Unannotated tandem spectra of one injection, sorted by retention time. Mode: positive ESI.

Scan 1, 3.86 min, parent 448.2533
97.0335:138 99.0640:201 113.0171:137 115.0305:161 123.0587:162 157.0899:175 169.0844:319 318.1376:464 371.2332:150 392.1281:494 413.1959:416 429.3376:298 430.3293:468 431.3093:999

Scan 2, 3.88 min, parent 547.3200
417.2733:603 418.3167:128 449.1898:94 459.2967:132 485.4604:62 487.2637:209 489.2672:153 493.4542:72 501.5977:70 511.4669:138 512.4321:118 528.6221:307 529.4271:999 530.3724:684

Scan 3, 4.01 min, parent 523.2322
279.1669:130 295.2332:152 393.1767:267 409.1895:140 423.2853:146 435.3079:125 449.3282:136 463.1752:469 465.2218:995 487.3713:121 504.5000:428 505.3630:999 506.2759:144 514.8765:211

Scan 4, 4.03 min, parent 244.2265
87.0998:174 100.0858:999 104.0815:64 226.2002:626 227.2079:279

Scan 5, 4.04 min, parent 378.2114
97.0965:565 99.0699:657 101.1232:249 109.1390:165 111.0600:327 113.0640:375 115.1559:402 123.1183:355 131.0323:185 157.1454:370 248.1437:258 343.0545:407 360.2258:999 361.2658:730

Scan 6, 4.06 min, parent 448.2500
97.0754:52 99.0414:61 109.0943:54 113.0263:48 115.0314:59 123.0531:47 157.1407:54 169.0951:133 318.2357:146 392.0996:999 413.2612:125 429.3912:109 430.3863:211 431.2410:364

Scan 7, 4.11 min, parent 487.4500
244.2265:999

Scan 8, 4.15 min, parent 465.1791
387.1975:623 409.1248:539 433.1798:999

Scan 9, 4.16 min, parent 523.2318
279.0936:153 293.2163:81 323.2720:105 335.2779:117 337.2483:104 351.2883:91 365.3512:90 377.3423:84 393.2755:183 463.3933:202 465.2299:999 477.4302:90 504.4712:268 505.3972:513

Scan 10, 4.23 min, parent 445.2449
357.3163:97 371.2721:110 381.2986:71 385.3318:159 387.2593:93 399.3737:72 400.3919:69 409.3676:221 410.3286:86 426.5070:142 427.3358:999 428.3503:478 429.1766:405 436.8531:220

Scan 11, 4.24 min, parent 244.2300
87.1214:170 100.1009:946 167.1666:150 199.1800:51 209.1909:74 226.2083:999 227.1812:707

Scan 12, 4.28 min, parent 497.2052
197.0543:128 401.2530:420 419.2235:999 440.1750:79 441.2004:63 447.1486:212 465.2141:533 479.2228:314

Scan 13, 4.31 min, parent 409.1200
331.1811:679 377.1217:999 391.2663:123

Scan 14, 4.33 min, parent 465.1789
331.1478:41 387.2056:633 409.1120:504 433.1660:999

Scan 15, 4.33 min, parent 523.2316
463.2528:88 465.2560:999 487.7645:42 504.6739:62 505.4103:139

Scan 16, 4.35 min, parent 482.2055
421.2304:52 422.2368:41 463.3542:119 464.3224:168 465.2467:999

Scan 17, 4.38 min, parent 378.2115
97.0800:483 99.0215:651 101.1082:275 113.1038:437 115.0949:608 123.1323:427 137.1389:273 141.1343:396 157.1078:479 248.2281:397 321.1418:273 322.0948:680 360.2847:869 361.2482:999

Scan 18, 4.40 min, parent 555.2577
311.1182:41 367.1544:40 425.1894:106 465.2668:112 467.2502:57 495.3071:74 496.3556:77 497.2105:999 537.3376:140 546.8223:95

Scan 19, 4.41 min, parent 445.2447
123.1126:61 255.1259:57 315.1621:52 357.1894:65 385.1936:189 387.1943:71 399.2386:127 401.2991:66 409.3657:265 410.2945:125 427.3195:999 428.2912:348 429.0603:330 436.8087:210

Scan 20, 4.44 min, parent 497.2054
197.0689:138 401.2483:422 419.2460:999 439.1401:68 440.1687:234 441.1618:129 447.1842:216 465.2096:524 479.2328:264

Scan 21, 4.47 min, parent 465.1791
331.1776:42 387.2609:649 409.1767:300 433.2093:999

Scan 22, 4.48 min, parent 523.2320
447.3619:59 463.3348:56 465.1874:999 504.7160:64 505.5145:107

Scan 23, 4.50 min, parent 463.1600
275.0075:112 351.0386:173 407.1009:999 463.1630:299

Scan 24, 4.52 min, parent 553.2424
423.1609:74 465.1920:143 466.2606:121 495.2214:999 535.3263:112

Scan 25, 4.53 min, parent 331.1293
83.1077:100 101.0582:55 175.0379:726 181.0347:62 227.1216:95 231.0781:434 275.0965:999 313.2201:108

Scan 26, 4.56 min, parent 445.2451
254.9803:90 267.0591:91 331.2432:100 340.9346:201 357.2737:123 370.6831:115 385.2815:110 399.2484:288 400.2274:112 409.4206:344 427.3231:999 428.2976:622 429.1740:359 436.8573:200

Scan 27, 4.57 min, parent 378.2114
97.0335:352 99.0794:548 101.0644:220 111.1275:330 113.1325:331 115.1252:435 123.1400:310 141.0794:355 157.0572:460 248.2253:342 322.0752:361 359.4070:198 360.2764:999 361.2628:547

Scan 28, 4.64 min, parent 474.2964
123.0991:107 255.1566:61 387.2401:312 397.2014:62 399.1768:65 411.2851:96 413.2862:62 423.2759:72 429.2508:67 437.3887:112 439.1447:425 455.4124:284 456.4347:312 457.2636:999

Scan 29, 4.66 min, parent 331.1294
83.0990:90 101.0777:49 175.0708:699 181.0449:59 227.0826:78 231.0815:402 275.0831:999 313.2097:61

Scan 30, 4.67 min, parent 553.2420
309.1814:42 423.2507:64 465.3859:47 479.3913:42 493.3435:75 495.2838:999 535.5029:175

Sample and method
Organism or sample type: Homo sapiens
Instrument: LTQ Velos ETD
This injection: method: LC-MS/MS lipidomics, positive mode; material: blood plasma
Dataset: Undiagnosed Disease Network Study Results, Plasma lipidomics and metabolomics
